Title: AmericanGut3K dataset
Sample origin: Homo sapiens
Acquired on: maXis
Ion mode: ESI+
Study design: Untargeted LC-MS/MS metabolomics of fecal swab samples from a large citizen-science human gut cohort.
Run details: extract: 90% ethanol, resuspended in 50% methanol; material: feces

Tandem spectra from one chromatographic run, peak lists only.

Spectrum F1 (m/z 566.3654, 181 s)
566.3651 7
564.3600 100
549.3392 4
548.3362 18
547.3333 69
265.1648 4
221.1379 5
177.1117 15
133.0854 30
89.0588 26

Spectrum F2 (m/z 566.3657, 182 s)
566.3651 6
564.3596 100
549.3380 4
548.3362 18
547.3330 71
265.1640 4
221.1380 5
177.1118 15
133.0853 31
89.0589 29

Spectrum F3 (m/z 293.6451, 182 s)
277.0974 45
271.1303 100
251.0804 53
233.0696 25
207.0553 48
205.0902 18
196.0847 30
189.0432 18
183.0774 15
174.0728 14
163.0266 33
161.0649 13
145.0169 14
89.0593 14

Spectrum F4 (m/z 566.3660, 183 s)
566.3659 6
564.3597 100
549.3388 4
548.3355 16
547.3334 69
221.1379 5
177.1117 15
133.0855 35
89.0588 33

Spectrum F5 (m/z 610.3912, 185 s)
610.3902 7
608.3856 100
592.3624 13
591.3587 47
221.1380 3
177.1114 10
133.0855 23
89.0588 19

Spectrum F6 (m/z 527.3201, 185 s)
527.3204 100
525.2879 14
524.3179 1
509.3047 1
443.2736 1
442.2679 3

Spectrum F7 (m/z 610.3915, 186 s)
610.3906 8
608.3856 100
593.3642 3
592.3622 14
591.3589 49
221.1385 4
177.1119 12
133.0855 24
89.0589 23

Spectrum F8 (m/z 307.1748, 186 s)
307.1715 29
299.7020 25
221.1377 15
203.0753 12
188.1046 25
181.0621 11
177.1109 24
168.0517 15
166.0917 29
164.0684 14
144.0776 52
133.0855 54
89.0589 100
86.0586 65

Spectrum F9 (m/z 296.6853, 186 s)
221.1384 5
178.1141 4
177.1124 42
168.1077 4
164.1043 4
155.0986 29
146.0945 5
134.0869 5
133.0851 77
124.0795 19
111.0715 9
102.0679 23
89.0586 100
80.0532 12

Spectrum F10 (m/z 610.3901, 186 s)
610.3912 7
608.3854 100
593.3639 3
592.3615 13
591.3590 47
221.1378 3
177.1117 11
133.0852 22
89.0587 20

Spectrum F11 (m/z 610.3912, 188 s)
610.3915 6
608.3860 100
592.3611 12
591.3586 42
221.1379 3
177.1113 11
133.0855 25
89.0588 27

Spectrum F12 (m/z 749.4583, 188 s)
749.4586 100
665.4034 1
664.4015 2

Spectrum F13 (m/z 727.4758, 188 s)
727.4750 100
710.4708 30
709.4657 53
624.4125 14
313.1927 12
287.1742 14
284.2017 38
261.1607 21
235.1433 15
209.1269 14
202.1225 21
199.1480 18
176.1066 24
150.0922 16

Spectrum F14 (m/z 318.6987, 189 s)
221.1384 9
199.1256 4
178.1152 4
177.1117 42
168.1059 4
155.0987 23
146.0934 13
134.0892 4
133.0856 100
124.0805 23
102.0664 24
89.0588 100
87.0433 5
80.0534 15

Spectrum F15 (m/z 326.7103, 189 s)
221.1409 8
183.0844 14
182.0809 100
177.1115 31
166.0902 9
165.0741 9
164.0709 69
155.0989 13
144.0765 7
136.0744 28
133.0856 46
124.0802 6
89.0584 52
80.0535 8

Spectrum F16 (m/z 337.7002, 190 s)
329.1880 39
315.1579 31
277.0934 16
251.0787 22
240.1134 15
233.0685 18
210.1159 21
207.0523 19
188.1043 38
177.1125 28
166.0899 60
144.0769 50
133.0844 79
89.0596 100

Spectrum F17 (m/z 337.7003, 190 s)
329.6954 15
329.1891 25
315.1570 31
277.0969 11
232.1358 11
210.1192 18
207.0544 16
196.0875 12
188.1051 34
177.1124 21
166.0905 75
144.0778 40
133.0857 52
89.0583 100

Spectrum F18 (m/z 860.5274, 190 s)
860.5279 100
842.5247 1
840.5423 1
839.5512 1
822.5342 1
821.5399 1
777.4923 1
776.4739 1
775.4777 4

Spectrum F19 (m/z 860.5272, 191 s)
860.5265 100
840.5468 1
839.5482 2
821.5331 1
776.4760 1
775.4779 1
690.4254 1
235.1465 1
232.1207 1

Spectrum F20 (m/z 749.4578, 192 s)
749.4587 100
731.4545 1
665.4050 1
664.4039 3
232.1208 1

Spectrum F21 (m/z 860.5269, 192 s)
860.5266 100
840.5545 1
839.5526 1
776.4772 1
775.4763 3
356.1892 1

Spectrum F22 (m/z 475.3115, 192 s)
467.3102 13
466.8083 56
466.3046 100
353.2188 14
311.1945 13
310.6985 12
297.6865 11
296.6997 16
296.1983 56
268.1676 13
255.1591 11
254.1768 17
176.1075 11
86.0587 14

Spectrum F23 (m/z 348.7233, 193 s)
347.1656 8
340.7102 7
340.2106 16
221.1384 19
199.1248 21
177.1118 56
166.0899 7
155.0990 22
146.0947 9
133.0852 100
124.0806 9
102.0677 8
89.0588 98
80.0531 10

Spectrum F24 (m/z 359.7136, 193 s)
351.7041 9
351.2014 45
340.7114 11
337.1684 9
254.1443 11
232.1296 13
221.1406 7
210.1156 30
188.1021 41
177.1116 32
166.0891 58
144.0768 35
133.0854 76
89.0589 100

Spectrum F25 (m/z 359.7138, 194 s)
351.7044 14
351.2010 51
341.2130 8
340.7091 14
337.1678 8
232.1303 14
221.1390 13
210.1175 25
188.1034 49
177.1115 41
166.0905 58
144.0771 31
133.0858 81
89.0585 100

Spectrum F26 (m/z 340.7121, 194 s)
221.1384 10
199.1230 7
177.1116 47
164.1073 4
155.0987 26
146.0939 10
134.0891 5
133.0855 100
124.0800 19
111.0726 5
102.0670 18
89.0591 88
87.0420 6
80.0537 17

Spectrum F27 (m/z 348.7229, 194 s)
340.7108 8
340.2112 17
221.1381 23
199.1252 19
177.1114 69
166.0903 10
155.0992 25
146.0944 9
144.0768 8
133.0852 99
124.0801 9
102.0665 11
89.0590 100
80.0538 11

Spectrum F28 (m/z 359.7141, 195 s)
351.7005 9
351.2018 29
340.7145 15
329.1906 8
232.1253 7
221.1384 11
210.1156 20
188.1033 36
177.1119 31
166.0892 47
144.0773 34
134.0880 10
133.0851 69
89.0586 100

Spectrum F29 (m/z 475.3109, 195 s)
467.3070 21
466.8041 49
466.3056 100
424.2825 10
310.6970 12
296.6990 17
296.2004 43
268.1668 19
255.1604 19
254.1732 10
235.1465 9
211.1473 9
176.1061 12
86.0592 19

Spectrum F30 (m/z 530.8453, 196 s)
530.8466 11
522.8378 18
522.3397 58
521.8400 100
479.3125 11
352.2325 9
351.7319 22
310.6930 12
309.7077 15
309.2097 20
287.1761 11
268.1664 21
255.1619 16
176.1070 12

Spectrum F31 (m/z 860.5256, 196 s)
860.5277 100
858.4982 1
839.5497 1
821.5462 1
776.4788 1
775.4681 2

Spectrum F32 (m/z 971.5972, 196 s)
971.5961 100
953.5839 1
951.6244 1
950.6210 2
932.6052 1
888.5511 1
887.5331 2
886.5419 2
876.4823 1
356.1920 1
235.1469 1
232.1225 1
191.0959 1
177.1077 1

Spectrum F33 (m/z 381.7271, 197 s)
373.7156 18
373.2142 55
362.7250 26
362.2228 30
232.1294 28
221.1382 33
210.1162 38
199.1255 18
188.1032 57
177.1115 60
166.0896 60
144.0766 41
133.0853 100
89.0587 93

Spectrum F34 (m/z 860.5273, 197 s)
860.5269 100
858.5167 1
840.5190 1
839.5456 1
822.5372 1
777.4749 1
776.4753 1
775.4764 3
549.8312 1
438.7508 1
384.2314 1
261.1573 1

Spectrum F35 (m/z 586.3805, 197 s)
586.3820 22
578.8785 8
578.3759 28
577.8760 66
577.3759 100
535.3497 6
534.8481 9
492.3227 6
323.7040 6
322.7177 6
322.2166 14
310.6945 11
255.1584 8
242.1505 9

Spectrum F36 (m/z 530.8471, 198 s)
530.8450 15
522.8451 26
522.3418 85
521.8410 100
351.7340 20
323.7037 14
310.6937 13
309.7069 12
309.2072 23
268.1676 11
255.1590 23
242.1507 14
176.1071 18
86.0586 11

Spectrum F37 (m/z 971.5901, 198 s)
971.5962 100
969.5710 1
953.6036 1
951.6301 1
950.6135 3
932.6301 1
888.5438 1
887.5388 1
886.5361 2
605.8602 1
549.8132 1

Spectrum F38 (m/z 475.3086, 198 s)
467.3088 14
466.8076 44
466.3061 100
311.1967 6
310.6936 14
297.6884 12
296.7030 16
296.2003 34
287.1740 6
268.1691 19
255.1600 15
176.1075 9
150.0908 7
86.0590 15

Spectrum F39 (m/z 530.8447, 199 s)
522.8438 18
522.3401 83
521.8399 100
479.3156 14
351.7326 15
323.7026 17
310.6951 11
309.7076 13
309.2076 30
268.1665 15
267.1841 10
255.1597 18
242.1543 11
86.0592 8

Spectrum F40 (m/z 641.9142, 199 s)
641.9163 62
633.9146 20
633.4120 100
632.9081 97
378.2564 31
377.7512 41
335.2254 22
310.6934 21
297.6872 18
290.1827 19
261.1589 18
255.1586 30
202.1230 18
150.0886 19

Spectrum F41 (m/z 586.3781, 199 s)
586.3773 24
578.3773 23
577.8753 60
577.3746 100
379.2390 9
364.7426 9
322.7194 10
322.2144 22
310.6941 12
268.1675 10
255.1601 14
242.1547 11
176.1072 9
150.0902 9

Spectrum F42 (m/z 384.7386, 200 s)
221.1383 16
177.1113 43
164.1050 6
156.1031 4
155.0982 24
146.0928 8
134.0898 6
133.0851 100
124.0792 20
102.0664 13
90.0617 4
89.0589 96
87.0419 7
80.0534 23

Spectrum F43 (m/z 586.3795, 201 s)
586.3799 30
578.3768 22
577.8752 68
577.3743 100
535.3484 8
364.7419 14
323.7029 16
322.7142 10
322.2150 22
310.6972 15
268.1679 9
255.1594 14
242.1529 16
176.1081 9

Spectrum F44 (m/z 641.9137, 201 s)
641.9126 50
633.9076 33
633.4111 65
632.9094 100
590.3781 14
392.2447 12
379.2348 15
377.7506 21
323.7033 19
310.6978 13
297.6876 15
268.1694 13
255.1610 16
242.1523 15

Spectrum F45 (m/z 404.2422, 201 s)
395.7252 11
395.2263 50
384.7370 15
254.1458 13
232.1284 29
221.1384 14
210.1151 30
188.1038 47
177.1121 41
166.0897 39
144.0773 31
133.0858 87
89.0584 100
87.0425 12

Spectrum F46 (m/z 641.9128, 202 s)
641.9133 40
634.4127 7
633.9107 25
633.4099 71
632.9078 100
379.2372 11
378.2479 8
377.7524 10
366.2273 7
311.1970 7
310.6965 15
297.6837 8
255.1587 13
150.0907 7

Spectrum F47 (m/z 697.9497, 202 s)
697.9503 46
696.4395 17
689.4480 32
688.9465 100
688.4413 75
433.7870 15
379.2360 31
366.2311 24
310.6961 29
287.1752 19
268.1669 26
261.1582 17
255.1589 32
176.1075 19

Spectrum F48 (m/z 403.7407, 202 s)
395.2264 31
384.2339 13
232.1288 17
221.1400 28
210.1169 10
199.1227 14
188.1016 23
177.1118 45
166.0894 24
155.0991 18
133.0856 78
102.0677 12
89.0580 100
87.0436 10

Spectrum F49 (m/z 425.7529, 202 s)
417.7421 20
417.2396 55
414.7602 19
406.7538 22
406.2495 34
232.1308 26
221.1387 37
210.1145 26
188.1033 21
177.1110 57
166.0879 31
144.0752 23
133.0854 100
89.0585 99

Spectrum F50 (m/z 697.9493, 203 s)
697.9498 92
689.9493 18
689.4445 56
688.9480 90
688.4446 100
390.7586 28
379.2346 23
366.2284 19
310.6938 33
297.6874 35
287.1739 20
268.1671 24
255.1602 26
176.1069 24

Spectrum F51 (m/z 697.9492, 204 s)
697.9492 70
689.4460 61
688.9438 93
688.4421 100
433.7853 25
433.2798 33
379.2373 21
366.7363 25
366.2283 28
323.7018 25
310.6942 30
297.6872 27
268.1682 25
255.1581 21

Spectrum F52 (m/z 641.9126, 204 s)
641.9150 55
633.9093 35
633.4089 78
632.9089 100
379.2384 20
377.7490 31
323.7053 22
311.1946 11
310.6946 21
297.6896 11
268.1697 11
255.1601 14
242.1541 13
176.1078 11

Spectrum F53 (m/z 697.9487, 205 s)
697.9521 71
689.9440 11
689.4476 46
688.9442 84
688.4432 100
434.7672 14
433.2845 16
390.7590 14
379.2340 15
366.2292 18
310.6943 13
297.6898 13
268.1680 10
255.1613 12

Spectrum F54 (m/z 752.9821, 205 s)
752.9813 100
745.4797 15
744.9888 33
744.4781 61
743.9769 53
488.8226 16
446.7901 17
446.2937 30
366.2268 22
323.7034 19
310.6921 23
297.6887 17
255.1583 23
242.1513 20

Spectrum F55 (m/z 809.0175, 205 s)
809.0165 100
800.5125 28
800.0065 41
799.5107 69
421.7646 19
379.7415 19
366.7416 14
366.2270 18
353.2276 15
323.6981 16
310.6955 20
297.6861 19
255.1585 17
150.0929 16

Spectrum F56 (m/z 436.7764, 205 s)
435.2220 14
428.7619 7
428.2621 20
265.1664 9
243.1512 13
221.1381 31
199.1271 18
188.1041 8
177.1128 68
166.0900 10
155.0985 16
134.0885 8
133.0852 100
89.0586 92

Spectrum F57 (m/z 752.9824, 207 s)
752.9849 100
744.9804 34
744.4825 75
743.9730 77
446.2919 18
434.7690 16
379.7376 14
379.2361 15
366.7347 19
366.2288 25
323.7036 14
310.6956 29
268.1697 19
255.1608 24

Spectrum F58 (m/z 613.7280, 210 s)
613.7285 15
608.3932 33
608.0610 79
607.7221 100
607.3911 91
579.3724 16
493.9924 13
438.2832 14
409.2646 14
401.2568 13
366.7315 12
268.1682 12
190.1234 12
176.1062 15

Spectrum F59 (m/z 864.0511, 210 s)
864.0442 100
856.0531 19
855.5513 41
855.0342 19
557.3615 18
490.3013 15
435.2677 13
421.7625 18
392.2493 12
353.2259 15
310.6891 15
287.1783 12
242.1526 12
150.0921 17

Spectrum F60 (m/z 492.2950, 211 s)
483.7788 24
483.2812 41
481.3036 18
480.8015 29
472.7886 14
472.2914 17
232.1314 21
221.1377 32
199.1251 14
188.1034 26
177.1131 48
166.0874 25
133.0853 100
89.0587 78

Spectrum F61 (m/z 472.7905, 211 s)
243.1477 12
221.1366 18
199.1271 23
178.1154 8
177.1126 57
155.0986 27
146.0940 9
134.0865 8
133.0851 100
124.0809 9
102.0671 13
89.0583 78
87.0432 13
80.0539 13

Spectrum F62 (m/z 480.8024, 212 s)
472.2866 20
353.2199 9
309.1885 9
265.1645 13
243.1514 26
221.1392 38
199.1253 20
188.1023 9
177.1113 62
166.0906 14
155.0982 16
133.0854 100
89.0589 93
87.0421 11

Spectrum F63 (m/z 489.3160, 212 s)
483.2793 22
481.3090 31
480.8018 46
472.7914 15
472.2862 25
243.1534 17
232.1329 13
221.1381 35
199.1255 20
193.0471 18
177.1123 71
133.0854 100
102.0666 19
89.0587 73

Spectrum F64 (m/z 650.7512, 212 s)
650.7607 23
645.7477 15
645.4131 30
645.0824 87
644.7500 100
644.4169 93
644.3702 14
616.3972 15
445.9583 21
392.9158 15
255.1568 14
176.1114 14
89.0586 17
86.0587 23

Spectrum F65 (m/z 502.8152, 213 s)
501.2609 13
494.3016 12
265.1668 11
243.1522 13
232.1312 11
221.1389 49
199.1253 17
188.1035 10
177.1111 67
175.0970 13
166.0886 9
155.0979 19
133.0852 100
89.0590 80

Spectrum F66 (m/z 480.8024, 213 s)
479.2593 12
353.2115 9
265.1631 10
243.1560 17
221.1401 32
199.1229 20
178.1159 8
177.1106 48
166.0894 9
134.0886 8
133.0849 100
124.0782 9
103.0376 9
89.0585 79

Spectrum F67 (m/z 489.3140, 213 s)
483.2827 27
481.2954 27
480.8000 39
472.2834 23
349.1378 46
345.1463 21
237.0760 23
232.1296 22
221.1374 28
199.1228 25
193.0475 43
177.1112 65
133.0854 69
89.0581 100

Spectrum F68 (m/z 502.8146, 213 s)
502.8144 9
494.2992 13
265.1644 14
243.1532 18
232.1296 12
221.1381 34
199.1247 20
188.1028 10
177.1116 72
166.0898 12
155.0986 15
134.0882 8
133.0851 100
89.0587 82

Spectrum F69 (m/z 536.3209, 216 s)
536.3217 21
527.8053 27
527.3079 42
525.3295 19
524.8278 30
519.2467 21
254.1435 18
237.0753 21
232.1317 15
221.1380 27
193.0502 31
177.1117 51
133.0852 100
89.0584 75

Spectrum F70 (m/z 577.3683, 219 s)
577.3709 75
571.8354 22
571.3359 55
569.8629 27
569.3597 67
568.8558 100
563.2698 22
237.0734 47
193.0491 62
188.1035 19
177.1118 58
166.0898 22
133.0854 94
89.0579 93

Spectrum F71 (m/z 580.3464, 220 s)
580.3455 57
577.8738 34
577.3679 40
571.8345 37
571.3302 71
569.3538 37
568.8583 66
563.2709 44
237.0768 51
221.1397 36
193.0502 64
177.1113 54
133.0854 97
89.0584 100

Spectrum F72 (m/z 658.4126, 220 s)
658.4116 44
652.8771 32
652.3974 38
650.9122 23
650.4023 31
649.8994 35
641.3911 23
536.2573 22
449.2027 18
393.1674 25
177.1141 43
146.0922 19
133.0845 100
89.0587 72

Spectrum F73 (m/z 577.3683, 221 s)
577.3683 43
571.8312 11
571.3318 24
569.8519 13
569.3573 41
568.8552 59
563.2744 12
237.0765 25
221.1391 21
193.0479 25
188.1016 11
177.1116 44
133.0849 100
89.0589 77

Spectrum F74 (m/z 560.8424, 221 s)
265.1779 7
243.1532 13
237.0743 10
221.1397 44
210.1192 8
199.1231 22
193.0494 8
177.1113 65
155.0973 8
134.0916 14
133.0853 100
124.0811 7
103.0363 8
89.0585 64

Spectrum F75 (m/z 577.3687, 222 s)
577.3696 28
571.3336 39
569.3566 53
568.8575 90
560.3487 20
295.6957 21
276.1557 23
243.1437 21
193.0512 35
188.1017 24
177.1118 40
166.0894 24
133.0856 78
89.0588 100

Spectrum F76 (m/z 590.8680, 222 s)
590.8716 28
582.8521 13
265.1616 17
243.1531 15
221.1382 40
210.1160 9
199.1255 10
188.1049 13
177.1108 57
134.0880 10
133.0852 100
117.0896 12
89.0589 81
87.0421 11

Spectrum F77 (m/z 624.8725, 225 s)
623.0314 13
622.0285 100
621.8995 6
621.3965 6
615.3556 7
613.3790 7
612.8796 5
540.0020 6
237.0746 6
221.1380 6
193.0509 6
177.1120 13
133.0856 22
89.0580 16

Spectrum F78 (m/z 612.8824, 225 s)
612.8869 29
604.3716 16
572.3557 22
513.2732 13
317.7078 13
265.1695 16
221.1402 45
199.1230 15
180.1029 18
177.1095 54
134.0876 21
133.0844 100
103.0378 14
89.0583 92

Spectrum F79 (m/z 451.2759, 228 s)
431.3373 75
430.3325 92
221.1393 25
210.1143 20
199.1255 28
188.1022 17
177.1116 62
166.0877 22
155.0981 20
144.0770 16
133.0846 93
124.0816 32
102.0662 20
89.0584 100

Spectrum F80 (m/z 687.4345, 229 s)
687.4349 100
681.8957 11
681.4024 18
679.9230 18
679.4269 25
678.9208 49
438.2835 6
276.1553 5
221.1378 6
177.1094 28
133.0848 48
102.0670 7
89.0576 41
87.0439 9

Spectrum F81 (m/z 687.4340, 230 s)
687.4384 100
685.3788 9
684.3876 9
681.9056 9
681.4058 15
679.9246 11
679.4234 40
678.9202 28
274.1789 9
221.1368 20
177.1113 36
133.0845 75
124.0808 12
89.0587 38

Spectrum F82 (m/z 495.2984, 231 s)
495.2975 38
415.3412 30
414.3381 100
397.3293 17
396.3259 58
254.1422 6
221.1406 9
210.1173 7
188.1028 13
177.1105 18
166.0877 7
144.0753 7
133.0855 25
89.0593 29

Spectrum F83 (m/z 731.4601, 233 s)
731.4619 100
728.4200 13
725.4160 13
723.9680 16
723.4559 48
722.9520 23
221.1382 27
177.1118 49
166.0876 22
155.0983 12
133.0853 42
124.0799 22
117.0895 19
89.0579 50

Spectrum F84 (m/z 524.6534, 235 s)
254.1444 14
243.1507 18
221.1370 18
210.1133 17
199.1243 28
188.1025 13
177.1120 64
166.0843 14
155.0981 22
146.0939 19
144.0791 15
133.0849 100
102.0671 13
89.0584 80

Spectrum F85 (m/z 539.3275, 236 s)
533.6511 14
276.1562 14
265.1644 16
243.1488 21
221.1388 27
210.1147 16
199.1255 15
188.1033 18
177.1110 62
146.0943 14
144.0777 14
133.0853 100
124.0785 15
89.0592 72

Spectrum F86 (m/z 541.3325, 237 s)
276.1553 10
243.1509 11
221.1385 22
210.1170 12
199.1244 15
188.1024 17
177.1124 56
166.0919 15
155.0990 17
133.0850 100
124.0805 12
102.0658 17
89.0588 66
87.0453 11

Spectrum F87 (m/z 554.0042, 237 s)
547.0106 25
298.1666 26
265.1650 18
254.1436 19
243.1527 27
221.1366 18
210.1146 15
199.1255 16
177.1109 56
166.0881 20
144.0783 27
133.0852 100
124.0815 42
89.0591 80

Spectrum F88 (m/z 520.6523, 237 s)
503.3004 13
254.1389 15
243.1567 11
221.1384 32
199.1251 24
177.1127 85
175.0949 15
155.0975 27
133.0851 100
124.0813 29
102.0680 25
89.0586 67
87.0422 22
80.0531 14

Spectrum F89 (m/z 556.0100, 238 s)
548.6597 14
243.1491 14
221.1401 18
210.1149 15
199.1265 15
188.1038 13
177.1105 44
168.1068 12
166.0884 13
146.0926 14
133.0857 100
124.0808 19
102.0655 11
89.0584 45

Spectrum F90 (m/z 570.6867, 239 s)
569.0209 9
563.0055 11
232.1303 19
221.1416 33
188.1018 11
177.1121 55
166.0883 13
155.1009 22
144.0764 10
133.0853 100
124.0791 12
102.0665 12
89.0579 48
87.0428 11

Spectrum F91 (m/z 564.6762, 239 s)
265.1656 17
243.1544 11
221.1384 35
199.1246 26
177.1125 56
166.0901 19
155.0990 28
146.0944 27
133.0857 100
124.0795 22
102.0675 20
89.0584 43
87.0437 10
80.0534 14
